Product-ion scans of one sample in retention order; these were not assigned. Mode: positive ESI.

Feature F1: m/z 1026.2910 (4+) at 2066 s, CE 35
mz = [882.067,938.288,939.115,969.041,988.291,990.850,991.745,992.756,996.831,997.433]
ab = [19,25,26,52,26,51,23,36,45,100]

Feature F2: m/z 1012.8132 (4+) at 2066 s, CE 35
mz = [488.982,652.042,765.194,902.600,984.700,1064.331,1095.169,1132.920,1187.181,1198.651]
ab = [7,8,18,16,23,9,100,44,19,14]

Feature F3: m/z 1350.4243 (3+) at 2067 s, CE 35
mz = [489.078,652.086,765.081,1095.094,1403.168,1476.568,1642.213,1642.891,1698.785,1780.466]
ab = [7,11,5,5,6,18,100,22,8,5]

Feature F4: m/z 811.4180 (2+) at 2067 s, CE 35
mz = [666.593,680.064,680.990,722.646,736.634,737.675,788.117,801.825,1164.578,1165.541]
ab = [8,48,10,12,100,14,19,8,13,12]

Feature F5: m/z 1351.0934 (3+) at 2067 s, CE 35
mz = [652.019,765.122,1095.495,1133.276,1403.334,1477.033,1478.059,1642.028,1642.892,1699.282]
ab = [10,7,5,5,7,20,5,16,100,9]

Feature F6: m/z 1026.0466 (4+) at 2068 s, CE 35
mz = [882.025,968.775,988.572,989.996,990.734,991.771,992.812,997.092,1064.509,1199.412]
ab = [18,38,24,17,26,15,35,100,16,20]

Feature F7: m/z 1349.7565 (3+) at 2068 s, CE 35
mz = [651.989,765.184,1132.831,1198.923,1403.131,1476.632,1550.305,1641.555,1642.337,1698.818]
ab = [9,8,7,3,5,17,4,6,100,5]

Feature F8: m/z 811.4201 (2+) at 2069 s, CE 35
mz = [665.901,680.106,681.056,722.650,736.598,737.469,788.093,1065.465,1164.544,1165.522]
ab = [7,48,7,11,100,18,18,9,16,9]

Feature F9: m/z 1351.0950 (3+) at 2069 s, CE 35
mz = [489.154,652.050,764.961,1133.234,1476.920,1477.802,1642.215,1643.007,1698.785,1699.481]
ab = [5,11,7,9,18,6,49,100,5,9]

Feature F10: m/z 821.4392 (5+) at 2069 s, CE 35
mz = [661.008,713.403,714.089,749.151,988.140,990.793,1061.760,1145.298,1145.940,1146.632]
ab = [29,36,34,60,34,31,100,60,77,53]

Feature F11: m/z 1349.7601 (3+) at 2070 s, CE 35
mz = [652.023,765.106,1095.345,1199.160,1402.897,1476.518,1642.252,1698.734]
ab = [9,5,5,3,7,18,100,8]

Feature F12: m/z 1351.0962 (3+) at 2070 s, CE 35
mz = [652.095,765.090,1133.223,1198.963,1403.061,1476.739,1477.521,1642.213,1643.002,1699.111]
ab = [10,9,7,5,6,16,16,61,100,12]

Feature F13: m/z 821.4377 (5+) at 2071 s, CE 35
mz = [713.649,748.960,749.715,756.109,850.201,987.824,1061.611,1062.415,1145.739,1146.633]
ab = [51,36,35,26,31,23,77,24,100,47]

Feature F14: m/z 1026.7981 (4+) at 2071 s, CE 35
mz = [932.457,939.053,968.993,988.568,990.398,991.234,992.463,993.283,997.263,1113.919]
ab = [15,15,38,19,20,23,21,13,100,13]

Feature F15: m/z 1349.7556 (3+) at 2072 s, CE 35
mz = [489.147,651.973,765.047,1132.824,1198.817,1403.058,1476.568,1641.817,1642.454,1698.776]
ab = [5,10,5,7,5,5,19,25,100,10]

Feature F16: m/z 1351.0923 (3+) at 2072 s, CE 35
mz = [652.078,765.090,1133.193,1198.946,1403.430,1476.558,1477.302,1642.606,1643.488,1699.129]
ab = [9,8,6,4,5,11,12,100,14,9]

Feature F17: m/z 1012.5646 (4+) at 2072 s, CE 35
mz = [489.072,651.851,765.091,1064.044,1095.166,1096.124,1113.699,1133.017,1187.097,1198.503]
ab = [11,13,18,10,100,13,12,27,38,9]

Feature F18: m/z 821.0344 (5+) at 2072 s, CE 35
mz = [661.051,713.418,748.962,749.799,850.651,988.583,1061.614,1062.371,1145.333,1146.170]
ab = [36,34,55,39,29,33,76,43,73,100]

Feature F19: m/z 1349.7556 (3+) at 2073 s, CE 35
mz = [648.133,1078.081,1641.960,1642.663,1717.885]
ab = [46,9,100,50,29]

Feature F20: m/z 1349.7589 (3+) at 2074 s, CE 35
mz = [652.031,765.112,1132.898,1403.108,1476.580,1642.228,1698.714,1780.488]
ab = [6,8,5,7,20,100,9,3]

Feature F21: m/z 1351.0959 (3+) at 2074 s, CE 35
mz = [651.992,765.136,1133.098,1199.014,1403.428,1476.548,1477.264,1641.815,1642.791,1699.479]
ab = [8,5,6,4,4,7,12,12,100,7]

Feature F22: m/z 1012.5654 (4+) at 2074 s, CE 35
mz = [652.000,765.119,902.838,984.609,1064.318,1095.207,1096.326,1132.748,1187.191,1353.660]
ab = [11,19,9,25,15,100,13,44,34,9]

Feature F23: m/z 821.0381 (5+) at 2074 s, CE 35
mz = [660.975,713.603,749.159,756.148,850.177,988.148,1061.635,1062.471,1145.341,1146.199]
ab = [30,40,60,29,23,30,84,29,56,100]

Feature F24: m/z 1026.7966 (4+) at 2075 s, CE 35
mz = [932.808,938.811,968.734,969.465,988.229,990.468,991.289,992.654,997.344,1199.011]
ab = [18,23,35,23,24,29,18,48,100,17]

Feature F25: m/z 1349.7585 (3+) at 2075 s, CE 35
mz = [488.963,652.076,765.194,1132.907,1199.146,1403.044,1476.651,1641.869,1642.472,1698.666]
ab = [9,13,9,5,5,5,26,42,100,14]

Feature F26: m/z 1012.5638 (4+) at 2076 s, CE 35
mz = [764.815,984.755,990.670,1036.775,1064.362,1095.226,1114.480,1132.764,1187.203,1198.987]
ab = [24,13,8,7,11,100,14,26,25,11]

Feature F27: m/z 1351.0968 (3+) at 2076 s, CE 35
mz = [489.012,651.975,765.060,1198.975,1403.422,1476.748,1477.581,1642.255,1643.005,1699.598]
ab = [4,11,5,4,8,12,15,38,100,14]

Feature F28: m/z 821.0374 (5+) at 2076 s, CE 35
mz = [661.072,713.644,749.173,756.079,906.787,988.030,1061.388,1062.096,1145.679,1146.604]
ab = [27,49,63,23,24,31,42,64,100,43]

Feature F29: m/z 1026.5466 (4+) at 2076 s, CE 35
mz = [853.535,938.570,968.806,988.228,990.470,991.171,992.652,997.144,1113.860,1198.862]
ab = [13,17,24,20,20,24,41,100,14,18]

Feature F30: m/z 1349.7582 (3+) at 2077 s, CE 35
mz = [488.946,652.140,765.050,1132.737,1476.195,1476.827,1641.761,1642.411,1698.732,1780.380]
ab = [4,11,6,4,9,10,19,100,11,5]

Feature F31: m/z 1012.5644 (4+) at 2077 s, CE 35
mz = [652.138,765.057,902.590,984.597,1064.204,1095.169,1113.809,1132.766,1187.125,1353.147]
ab = [6,19,5,11,7,100,6,23,20,6]

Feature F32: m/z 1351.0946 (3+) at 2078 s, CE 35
mz = [652.054,652.979,765.126,1133.323,1402.999,1476.874,1642.221,1642.977,1698.715,1699.329]
ab = [13,5,9,6,4,28,60,100,4,6]

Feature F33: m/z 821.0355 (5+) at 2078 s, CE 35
mz = [660.923,713.377,749.154,756.177,850.150,988.138,1061.692,1062.543,1145.306,1146.181]
ab = [31,31,55,29,46,30,98,39,64,100]

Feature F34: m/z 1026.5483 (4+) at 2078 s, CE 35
mz = [938.336,968.903,987.847,988.604,990.787,992.463,993.126,997.240,1113.797,1199.049]
ab = [10,27,11,17,23,17,12,100,11,20]

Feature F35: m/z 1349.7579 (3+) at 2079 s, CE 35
mz = [651.953,765.043,1132.689,1199.256,1476.288,1476.932,1641.789,1642.532,1644.372,1698.805]
ab = [13,8,6,5,10,23,32,100,5,12]

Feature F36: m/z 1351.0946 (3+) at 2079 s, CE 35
mz = [489.044,651.918,765.135,1133.100,1198.964,1403.268,1476.643,1477.429,1642.004,1642.895]
ab = [4,8,6,5,5,6,8,11,16,100]

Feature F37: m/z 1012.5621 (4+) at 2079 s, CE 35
mz = [652.176,765.058,766.165,984.806,1064.503,1095.305,1113.774,1133.022,1187.390,1198.730]
ab = [11,15,6,7,12,100,7,31,27,6]

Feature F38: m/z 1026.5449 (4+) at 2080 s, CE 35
mz = [938.607,968.791,987.912,990.755,991.803,992.848,996.634,997.323,1114.046,1199.300]
ab = [20,26,18,44,16,28,17,100,16,20]

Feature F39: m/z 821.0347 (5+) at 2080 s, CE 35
mz = [661.093,713.693,749.187,850.151,906.751,988.179,1061.364,1062.107,1145.781,1146.791]
ab = [18,42,54,29,16,36,34,49,100,41]

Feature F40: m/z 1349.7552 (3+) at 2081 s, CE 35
mz = [489.103,652.092,765.173,1198.900,1403.093,1476.246,1476.943,1641.501,1642.323,1698.812]
ab = [4,8,4,4,4,7,20,6,100,10]

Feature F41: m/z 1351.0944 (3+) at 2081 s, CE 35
mz = [652.072,765.090,1133.188,1199.337,1403.993,1476.694,1477.449,1642.232,1642.984,1699.349]
ab = [11,6,7,7,6,18,12,58,100,10]

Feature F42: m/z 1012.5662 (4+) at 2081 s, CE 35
mz = [765.296,995.776,1064.339,1095.254,1113.421,1114.468,1133.150,1186.790,1187.405,1198.426]
ab = [11,10,36,100,16,10,28,17,9,17]

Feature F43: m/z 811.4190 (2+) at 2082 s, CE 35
mz = [666.511,680.086,681.009,722.565,736.278,737.034,788.108,1065.537,1164.541,1165.576]
ab = [12,77,13,20,91,100,25,12,25,14]

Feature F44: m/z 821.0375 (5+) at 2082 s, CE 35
mz = [661.031,713.649,749.132,850.266,987.829,1061.268,1061.879,1062.616,1145.266,1146.202]
ab = [32,46,60,33,31,52,44,43,64,100]

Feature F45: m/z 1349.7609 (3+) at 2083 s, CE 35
mz = [652.135,765.104,1095.612,1132.974,1402.868,1476.671,1477.383,1641.743,1642.499,1698.773]
ab = [11,5,4,9,5,18,4,21,100,14]

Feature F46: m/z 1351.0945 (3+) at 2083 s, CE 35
mz = [489.084,652.021,765.145,1095.322,1132.979,1198.845,1477.004,1642.013,1642.857,1699.193]
ab = [5,9,4,3,3,5,15,17,100,6]

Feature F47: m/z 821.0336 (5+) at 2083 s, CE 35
mz = [713.643,749.160,756.140,850.208,988.594,1061.169,1061.782,1062.514,1145.783,1146.699]
ab = [57,70,28,43,29,36,56,42,100,63]

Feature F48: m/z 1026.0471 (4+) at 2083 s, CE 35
mz = [938.662,964.456,968.916,988.611,990.478,991.272,992.656,997.216,1113.903,1145.795]
ab = [33,16,41,27,22,35,48,100,18,15]

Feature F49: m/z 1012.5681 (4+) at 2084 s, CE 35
mz = [652.034,764.843,935.780,984.708,1064.266,1095.187,1096.427,1132.445,1133.049,1187.162]
ab = [10,11,9,15,6,100,7,9,22,13]

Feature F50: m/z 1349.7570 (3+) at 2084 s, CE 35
mz = [652.059,765.075,1132.879,1198.946,1403.061,1476.574,1550.216,1642.324,1698.786,1780.354]
ab = [7,6,4,4,6,14,3,100,7,3]

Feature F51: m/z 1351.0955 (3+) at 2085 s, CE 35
mz = [652.105,765.023,1095.483,1133.161,1404.071,1476.718,1477.484,1641.867,1642.856,1699.509]
ab = [7,6,4,6,3,12,8,6,100,8]

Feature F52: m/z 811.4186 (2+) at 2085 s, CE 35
mz = [666.106,679.806,680.485,722.621,736.578,737.498,788.143,793.769,1164.502,1165.531]
ab = [13,26,31,14,100,19,16,10,20,10]

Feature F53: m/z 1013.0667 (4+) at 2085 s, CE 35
mz = [652.023,765.017,984.682,1064.331,1095.040,1095.652,1132.880,1187.126,1187.817,1199.260]
ab = [16,33,22,13,100,39,41,36,10,8]

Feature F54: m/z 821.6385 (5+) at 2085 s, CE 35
mz = [713.685,749.109,849.877,850.689,906.822,988.579,1061.743,1062.749,1145.649,1146.574]
ab = [37,48,20,25,18,21,84,25,100,35]

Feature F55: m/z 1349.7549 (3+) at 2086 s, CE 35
mz = [488.980,652.052,765.102,1132.986,1198.694,1403.017,1476.276,1477.006,1642.315,1698.702]
ab = [3,7,7,4,3,6,9,9,100,4]

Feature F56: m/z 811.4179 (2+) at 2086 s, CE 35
mz = [666.051,679.876,680.553,723.104,736.584,737.541,788.170,793.688,1164.540,1165.498]
ab = [14,30,29,9,100,19,20,11,17,9]

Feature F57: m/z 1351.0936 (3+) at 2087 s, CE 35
mz = [652.065,765.129,1095.361,1133.452,1403.447,1476.595,1477.223,1642.155,1642.994,1699.146]
ab = [8,7,4,8,7,9,18,35,100,9]

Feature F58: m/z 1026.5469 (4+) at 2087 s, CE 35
mz = [939.054,968.912,988.189,990.277,990.883,991.651,992.760,997.208,1114.107,1199.026]
ab = [20,29,16,15,22,18,23,100,22,17]

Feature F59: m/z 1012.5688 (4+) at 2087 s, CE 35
mz = [651.971,765.066,984.561,1064.136,1095.030,1113.684,1132.737,1187.004,1198.650,1353.544]
ab = [13,22,21,14,100,8,32,26,7,7]

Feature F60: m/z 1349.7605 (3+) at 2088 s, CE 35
mz = [652.071,765.075,1095.218,1198.839,1403.138,1476.553,1641.703,1642.342,1643.480,1698.903]
ab = [7,6,5,5,4,20,11,100,4,7]

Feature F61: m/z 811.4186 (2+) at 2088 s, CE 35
mz = [666.623,680.087,680.965,722.469,736.282,737.013,787.892,788.631,1164.527,1165.606]
ab = [15,77,15,13,100,85,18,20,27,18]

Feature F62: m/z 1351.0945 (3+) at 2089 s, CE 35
mz = [489.096,652.225,765.095,1133.195,1199.269,1476.578,1477.373,1641.843,1642.848,1699.080]
ab = [4,7,6,6,5,11,14,12,100,9]

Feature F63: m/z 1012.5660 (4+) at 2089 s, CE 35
mz = [652.056,765.075,935.823,984.709,1064.463,1095.178,1132.756,1187.094,1199.279,1353.351]
ab = [10,12,6,13,12,100,28,21,13,6]

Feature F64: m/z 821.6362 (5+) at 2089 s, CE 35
mz = [660.856,714.008,749.190,756.284,850.055,988.181,1061.274,1062.136,1145.703,1146.668]
ab = [21,23,60,31,23,42,47,60,100,49]

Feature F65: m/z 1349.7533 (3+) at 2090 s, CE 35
mz = [489.072,652.060,765.090,1132.948,1198.936,1402.932,1476.846,1641.899,1642.546,1698.691]
ab = [8,15,7,6,7,8,19,47,100,13]

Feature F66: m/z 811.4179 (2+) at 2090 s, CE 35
mz = [680.107,681.120,722.654,736.620,737.448,788.144,789.073,1065.456,1164.545,1165.495]
ab = [52,10,11,100,18,19,7,7,18,10]

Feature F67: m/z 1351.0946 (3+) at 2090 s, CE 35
mz = [489.097,652.098,765.113,1133.193,1403.199,1476.672,1477.288,1642.231,1643.011,1699.380]
ab = [6,13,9,7,7,15,12,51,100,13]

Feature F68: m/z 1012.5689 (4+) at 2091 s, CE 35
mz = [489.097,652.111,765.104,984.890,990.832,1064.253,1094.929,1095.532,1133.016,1187.327]
ab = [11,19,29,23,11,13,38,100,40,17]

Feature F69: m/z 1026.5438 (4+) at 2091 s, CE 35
mz = [938.507,968.927,988.112,990.440,991.314,992.695,996.599,997.274,1113.833,1199.548]
ab = [24,37,19,21,21,41,27,100,17,17]

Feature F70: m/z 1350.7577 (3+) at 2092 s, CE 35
mz = [488.924,652.020,765.096,1095.333,1133.046,1403.214,1476.274,1476.992,1641.858,1642.603]
ab = [5,8,6,7,8,7,5,20,13,100]

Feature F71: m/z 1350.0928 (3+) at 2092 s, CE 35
mz = [488.920,651.977,1238.619,1332.817,1402.915,1476.940,1583.793,1633.434,1642.281,1698.639]
ab = [12,14,20,13,32,33,15,11,100,18]

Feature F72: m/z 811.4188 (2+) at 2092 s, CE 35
mz = [666.110,680.107,723.060,736.587,737.564,788.071,801.751,1065.510,1164.552,1165.559]
ab = [13,47,9,100,11,16,7,7,16,9]

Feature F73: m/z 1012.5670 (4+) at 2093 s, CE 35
mz = [652.066,765.010,903.077,935.746,984.822,1064.357,1095.314,1113.855,1132.927,1187.224]
ab = [15,15,6,7,22,12,100,8,35,28]

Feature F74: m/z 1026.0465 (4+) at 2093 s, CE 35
mz = [853.669,939.129,968.664,988.228,990.941,992.698,997.245,1114.153,1198.888,1199.837]
ab = [17,26,27,28,18,41,100,19,20,16]

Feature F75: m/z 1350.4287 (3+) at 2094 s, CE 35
mz = [652.156,765.164,1132.865,1198.824,1403.057,1476.631,1477.687,1642.329,1643.528,1698.789]
ab = [9,6,6,5,7,22,3,100,3,13]

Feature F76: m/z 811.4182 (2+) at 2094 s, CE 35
mz = [666.096,679.827,680.513,722.611,736.418,737.100,788.152,1065.505,1164.544,1165.566]
ab = [20,41,59,19,100,82,30,13,25,15]

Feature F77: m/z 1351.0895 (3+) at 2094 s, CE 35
mz = [652.080,765.119,1133.167,1199.320,1403.441,1477.062,1477.820,1641.850,1642.849,1699.339]
ab = [8,5,7,5,5,17,4,7,100,11]

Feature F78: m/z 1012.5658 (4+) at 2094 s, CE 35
mz = [489.007,652.134,855.098,984.828,1064.486,1095.132,1096.120,1114.145,1132.870,1186.974]
ab = [11,14,10,23,16,100,12,10,27,23]

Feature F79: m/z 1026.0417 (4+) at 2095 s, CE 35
mz = [938.227,938.996,968.859,988.037,990.467,991.391,992.724,997.293,1064.265,1199.418]
ab = [10,15,35,18,21,11,34,100,14,17]

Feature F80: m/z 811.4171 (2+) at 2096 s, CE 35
mz = [666.675,680.068,680.971,722.657,736.573,737.504,788.081,793.601,1164.573,1165.548]
ab = [10,50,10,11,100,18,20,9,16,9]

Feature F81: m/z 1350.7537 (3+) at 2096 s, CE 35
mz = [488.947,652.055,765.003,1095.359,1476.604,1477.300,1642.324,1643.087,1698.654,1699.474]
ab = [4,10,7,4,15,7,100,29,5,7]

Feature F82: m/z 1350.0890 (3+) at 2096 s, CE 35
mz = [488.777,1403.103,1642.002,1642.940,1699.775]
ab = [14,13,100,11,15]

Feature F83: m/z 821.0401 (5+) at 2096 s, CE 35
mz = [661.143,713.622,749.193,756.067,850.242,988.582,991.124,1061.841,1145.695,1146.590]
ab = [30,33,57,22,33,27,20,100,94,55]

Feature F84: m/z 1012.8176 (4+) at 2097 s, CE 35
mz = [489.146,651.930,765.065,984.562,1064.236,1095.242,1132.924,1187.087,1187.783,1198.735]
ab = [5,10,22,7,8,100,31,13,7,5]

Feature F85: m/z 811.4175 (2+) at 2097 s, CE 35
mz = [666.112,679.792,680.525,722.351,723.073,736.578,737.527,788.115,1164.452,1165.548]
ab = [12,29,29,8,8,100,19,16,13,11]

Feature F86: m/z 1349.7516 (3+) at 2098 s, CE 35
mz = [652.132,765.015,1095.349,1132.964,1199.024,1403.260,1476.547,1641.793,1642.533,1698.916]
ab = [11,9,5,4,5,6,24,17,100,14]

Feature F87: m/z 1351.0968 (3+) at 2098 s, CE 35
mz = [652.027,653.107,765.075,1095.453,1476.692,1477.566,1641.851,1642.790,1698.922,1699.622]
ab = [9,4,5,4,10,10,8,100,5,6]

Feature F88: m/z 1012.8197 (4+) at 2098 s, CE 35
mz = [488.863,765.161,902.829,984.679,1064.024,1064.884,1095.033,1113.777,1132.795,1187.188]
ab = [8,24,5,14,12,8,100,8,29,19]

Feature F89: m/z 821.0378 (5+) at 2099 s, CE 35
mz = [660.929,713.659,749.161,756.246,850.170,988.033,1061.673,1062.568,1145.713,1146.440]
ab = [29,44,66,33,32,35,81,41,100,33]

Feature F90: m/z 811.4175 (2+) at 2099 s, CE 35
mz = [666.476,680.070,680.960,723.102,736.270,736.995,787.861,788.534,1164.552,1165.582]
ab = [15,87,22,19,97,100,14,17,32,19]

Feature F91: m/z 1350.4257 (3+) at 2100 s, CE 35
mz = [489.038,652.087,653.053,765.084,1402.984,1476.711,1641.642,1642.398,1698.793,1780.463]
ab = [4,7,4,4,6,18,6,100,11,3]

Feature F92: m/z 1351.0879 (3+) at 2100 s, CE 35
mz = [652.028,764.987,1198.879,1403.089,1476.460,1477.128,1478.068,1642.255,1642.968,1699.284]
ab = [10,6,5,5,8,18,4,51,100,14]

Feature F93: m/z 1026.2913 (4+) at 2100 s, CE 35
mz = [938.569,968.817,988.051,990.277,991.021,992.833,997.358,1064.334,1113.900,1199.006]
ab = [23,46,26,15,21,27,100,15,19,19]

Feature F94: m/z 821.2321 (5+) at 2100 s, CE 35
mz = [713.444,749.180,756.075,850.210,906.741,987.715,1061.217,1062.156,1145.718,1146.534]
ab = [27,46,26,30,24,25,46,58,100,31]

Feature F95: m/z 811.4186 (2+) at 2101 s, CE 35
mz = [680.129,681.124,722.697,736.615,737.595,788.080,793.186,1065.409,1164.529,1165.458]
ab = [52,7,14,100,15,22,8,7,15,11]

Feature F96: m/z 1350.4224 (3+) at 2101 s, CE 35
mz = [488.984,652.135,765.084,1198.997,1403.125,1476.225,1476.861,1642.347,1698.737,1780.314]
ab = [5,8,5,5,4,8,13,100,9,5]

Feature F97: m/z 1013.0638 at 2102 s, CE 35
mz = [489.075,652.015,765.100,902.808,916.798,935.749,945.589,984.876,990.444,994.665]
ab = [33,75,100,78,25,28,37,69,34,27]

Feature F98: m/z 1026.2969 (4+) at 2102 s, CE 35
mz = [882.206,938.652,968.959,988.236,990.356,991.059,991.808,992.833,997.288,1198.965]
ab = [15,24,35,18,25,17,21,33,100,16]

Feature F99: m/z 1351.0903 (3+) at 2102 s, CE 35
mz = [488.932,652.021,765.214,1198.919,1403.177,1476.564,1477.337,1642.041,1642.887,1699.512]
ab = [4,9,5,4,6,8,11,15,100,7]

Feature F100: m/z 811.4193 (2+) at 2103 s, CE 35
mz = [666.082,680.088,681.019,736.318,736.994,787.828,788.559,1065.512,1164.543,1165.550]
ab = [26,82,15,92,100,18,19,14,26,19]

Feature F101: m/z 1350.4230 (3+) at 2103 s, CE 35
mz = [652.054,765.159,1095.298,1132.748,1198.994,1402.998,1476.575,1641.712,1642.418,1698.727]
ab = [8,7,5,5,8,9,21,16,100,10]

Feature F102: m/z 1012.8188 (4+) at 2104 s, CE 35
mz = [651.937,765.063,984.800,1064.483,1095.097,1096.135,1113.909,1132.819,1187.077,1198.765]
ab = [11,15,9,13,100,10,11,22,42,10]

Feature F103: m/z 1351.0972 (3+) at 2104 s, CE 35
mz = [488.997,652.027,765.091,1133.125,1199.020,1476.570,1477.278,1641.945,1642.849,1699.583]
ab = [6,9,6,6,4,7,14,10,100,8]

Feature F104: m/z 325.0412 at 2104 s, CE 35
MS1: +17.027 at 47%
mz = [104.946,113.056,128.962,131.087,144.975,161.028,168.972,201.023,234.955,268.151]
ab = [17,20,100,28,18,50,23,15,28,61]

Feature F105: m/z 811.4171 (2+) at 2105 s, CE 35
mz = [666.075,680.097,681.105,723.020,736.590,737.516,788.031,1065.507,1164.563,1165.594]
ab = [14,48,9,8,100,21,18,8,14,11]

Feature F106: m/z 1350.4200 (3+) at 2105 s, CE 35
mz = [489.243,652.017,764.982,1133.073,1403.267,1476.568,1477.236,1641.856,1642.556,1698.936]
ab = [4,5,7,5,7,14,3,11,100,13]

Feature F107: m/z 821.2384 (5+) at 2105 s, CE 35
mz = [713.826,748.948,749.653,850.206,988.259,1061.413,1062.288,1145.361,1146.021,1146.709]
ab = [62,40,31,52,48,95,53,63,100,51]

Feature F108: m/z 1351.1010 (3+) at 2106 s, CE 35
mz = [652.014,653.087,765.100,1095.686,1133.152,1403.305,1477.107,1642.159,1643.026,1699.508]
ab = [8,5,6,4,7,5,18,34,100,7]

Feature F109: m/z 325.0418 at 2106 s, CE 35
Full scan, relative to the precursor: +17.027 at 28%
mz = [105.033,128.996,131.090,144.977,161.020,169.090,201.068,235.069,268.153,279.017]
ab = [17,100,31,14,45,19,16,23,74,13]

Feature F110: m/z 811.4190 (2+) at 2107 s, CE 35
mz = [666.070,680.240,722.629,736.600,737.558,788.110,793.087,1164.578,1165.527,1221.562]
ab = [11,60,14,100,13,20,8,15,9,6]

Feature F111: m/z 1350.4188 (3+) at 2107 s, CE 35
mz = [652.021,766.083,1132.970,1403.224,1476.689,1633.044,1642.161,1642.792,1698.765,1981.837]
ab = [15,5,8,14,30,5,85,100,22,5]

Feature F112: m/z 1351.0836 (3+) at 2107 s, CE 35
mz = [489.100,652.044,765.111,1095.702,1133.234,1476.317,1477.154,1641.897,1642.824,1699.184]
ab = [5,9,6,6,5,4,18,9,100,12]

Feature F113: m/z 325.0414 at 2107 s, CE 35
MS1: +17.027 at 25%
mz = [113.024,129.008,130.999,161.038,169.076,201.060,235.072,268.140,269.147,279.039]
ab = [18,100,30,57,25,19,25,90,20,19]

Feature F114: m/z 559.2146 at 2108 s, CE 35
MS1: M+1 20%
mz = [456.470,457.196,462.472,465.719,471.804,503.436,509.455,543.003,546.444,547.071]
ab = [7,4,73,13,100,14,10,5,8,20]

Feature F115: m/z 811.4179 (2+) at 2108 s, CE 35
mz = [680.079,681.041,722.647,736.389,737.057,788.097,793.407,1065.446,1164.531,1165.555]
ab = [77,15,24,100,92,35,16,15,27,14]

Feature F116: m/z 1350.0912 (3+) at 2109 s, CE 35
mz = [652.020,765.085,1132.846,1198.821,1402.918,1476.178,1476.950,1641.732,1642.427,1698.930]
ab = [9,5,7,6,9,7,15,20,100,7]

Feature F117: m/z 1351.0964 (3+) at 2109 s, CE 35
mz = [652.067,765.217,1133.312,1199.354,1403.515,1476.654,1477.468,1642.296,1643.036,1699.618]
ab = [11,8,8,5,7,10,13,44,100,13]

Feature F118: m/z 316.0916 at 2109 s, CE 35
mz = [252.266,260.858,273.276,275.040,279.152,280.331,288.229,297.345,298.341,301.066]
ab = [15,27,12,11,10,41,16,35,100,11]

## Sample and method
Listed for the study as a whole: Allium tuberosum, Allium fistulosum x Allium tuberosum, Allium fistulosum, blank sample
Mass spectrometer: LTQ-FT (Thermo Fisher Scientific)
Sample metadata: tissue: leaf; cultivar: Nissatonegi; organism: Allium fistulosum
Study: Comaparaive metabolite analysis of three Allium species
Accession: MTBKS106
